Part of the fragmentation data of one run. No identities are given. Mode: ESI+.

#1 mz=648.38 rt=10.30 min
577.0159;3
603.1424;4
604.2307;16
612.2858;9
613.1649;8
630.1451;65
631.2104;100
638.6663;3

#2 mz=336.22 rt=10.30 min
204.2190;9
274.2188;7
276.2134;10
290.1936;19
291.0732;6
292.1091;8
300.1148;7
301.1424;7
318.0895;100
319.0728;21

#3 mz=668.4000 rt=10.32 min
607.1783;6
615.1446;19
623.1573;7
624.2885;21
632.1971;20
632.8633;12
635.9257;5
649.6642;7
650.2338;100
651.2733;34

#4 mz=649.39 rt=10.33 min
567.1226;6
587.3052;7
603.0651;6
605.3781;17
606.2319;4
613.0278;17
614.0491;7
631.1794;100
632.2333;55
640.3760;4

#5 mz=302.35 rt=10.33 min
243.2035;19
256.0387;16
257.0057;24
258.2061;19
259.1487;19
260.2415;12
266.9568;9
274.1006;16
284.0897;100
285.1290;61

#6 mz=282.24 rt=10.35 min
98.0621;6
152.1495;11
173.0920;4
222.0517;4
236.2729;14
238.1951;4
246.1564;6
250.0920;4
264.1691;100
265.1301;12

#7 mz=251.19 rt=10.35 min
174.9040;29
191.0037;9
193.0694;8
205.1544;12
207.0704;6
215.1507;8
218.9820;6
223.0363;8
233.0312;100
234.0841;17

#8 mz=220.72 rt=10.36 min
150.0566;15
160.0072;27
173.9542;13
174.9967;10
177.0737;11
178.0740;15
179.0983;10
192.1073;11
202.0615;87
202.9848;100

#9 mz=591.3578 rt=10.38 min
177.0866;10
264.9646;15
503.2676;9
528.5227;8
529.1633;11
547.1669;37
555.2882;8
572.2407;10
573.1543;100
574.2044;43

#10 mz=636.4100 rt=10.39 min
547.1033;6
574.3935;7
590.2310;6
591.2438;100
592.1685;8
599.9840;9
601.1092;6
618.1582;49
618.6844;7
619.2892;19

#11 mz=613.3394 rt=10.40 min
551.0992;15
567.1371;9
568.2041;9
569.2621;32
577.1567;9
578.0748;10
581.2425;7
595.0605;100
596.0888;51
603.9614;12

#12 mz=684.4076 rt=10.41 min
227.1145;14
454.2920;16
487.2505;3
570.2778;47
640.3665;10
648.2369;6
666.2770;100
666.7861;11
667.3082;4

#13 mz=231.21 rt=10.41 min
88.9349;6
128.0400;9
143.0473;5
170.0871;66
199.1273;100
203.0172;4
212.9733;15
214.1246;19

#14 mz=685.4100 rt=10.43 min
227.1067;21
454.3352;18
455.3193;5
570.3076;58
571.2668;25
640.3742;7
649.3062;5
666.3631;100
667.3633;62
668.2137;5

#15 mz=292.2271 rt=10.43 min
166.0824;100
246.1941;3
248.1695;3
274.1133;16
275.0796;3

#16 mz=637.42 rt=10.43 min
504.3239;10
574.1492;8
575.3123;8
591.1886;43
592.2788;68
593.1914;16
601.2322;14
602.1752;11
619.1196;100
620.1440;47

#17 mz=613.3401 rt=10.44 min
552.2301;8
552.9958;6
570.1926;17
577.9539;7
578.9671;21
595.5365;9
596.2700;100
597.2712;35
604.8052;6
605.4387;10

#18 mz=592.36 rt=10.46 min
503.0636;6
531.3418;6
547.2198;15
548.2496;20
549.3011;6
556.0889;21
557.1761;14
574.2134;100
575.2692;47
583.1828;10

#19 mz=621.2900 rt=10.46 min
304.1073;12
426.1323;39
500.2115;19
549.3037;10
559.2437;13
560.2949;9
577.2235;12
585.3386;18
603.1596;100
604.2624;29

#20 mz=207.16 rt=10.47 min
72.9260;25
113.8971;9
116.9525;9
130.9522;100
161.0780;11
163.1256;6
165.0035;14
179.0244;15
188.9985;84
189.9155;9

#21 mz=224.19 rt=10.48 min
97.9639;9
164.0055;10
165.0134;11
177.9730;18
179.1466;7
182.0837;13
182.9402;7
196.0867;10
206.0327;100
207.0161;67

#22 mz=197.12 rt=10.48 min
106.9979;5
133.1354;4
134.9854;48
150.9563;4
161.0219;13
179.0947;100

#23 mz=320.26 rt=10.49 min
111.9844;10
120.9203;10
124.0188;7
192.1289;9
274.1489;25
276.2491;23
284.1284;7
292.2611;7
302.1243;100
303.1152;17

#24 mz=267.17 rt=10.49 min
126.9711;74
165.9708;5
168.0613;3
206.1692;6
221.1027;17
222.9997;6
231.0849;4
249.0804;100
249.9790;5

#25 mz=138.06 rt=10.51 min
68.9811;12
82.0825;15
93.9716;6
95.9552;100
96.9042;23
107.0578;7
110.0092;55
110.9435;23
119.9446;61
120.9364;33

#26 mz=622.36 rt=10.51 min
559.2995;5
560.3727;5
569.0218;4
578.1330;8
586.1945;10
587.0729;21
589.9113;4
594.2250;4
604.1863;64
605.1344;100

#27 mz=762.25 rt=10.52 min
682.3738;11
700.3063;12
712.3155;8
718.3013;14
726.2672;35
726.9649;9
743.3448;52
744.2152;100
745.1968;16
753.1763;16

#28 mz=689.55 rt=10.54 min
608.4608;6
627.1687;14
636.1182;7
643.0073;6
645.2759;25
646.3743;6
653.1531;20
657.3788;8
671.1030;100
672.1240;43

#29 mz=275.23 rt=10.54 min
127.9941;28
160.0556;100
229.2033;11
230.0894;4
231.1732;7
239.0567;5
243.0654;4
247.0921;6
256.9781;51
258.1451;23

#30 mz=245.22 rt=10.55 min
128.0623;6
160.0808;28
227.1250;15
228.1539;100

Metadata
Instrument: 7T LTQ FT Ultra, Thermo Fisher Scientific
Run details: run type: pooled QC; method: reverse phase LC, positive ESI, FT-ICR
Project: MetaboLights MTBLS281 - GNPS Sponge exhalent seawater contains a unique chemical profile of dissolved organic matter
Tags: Coral reef sea water
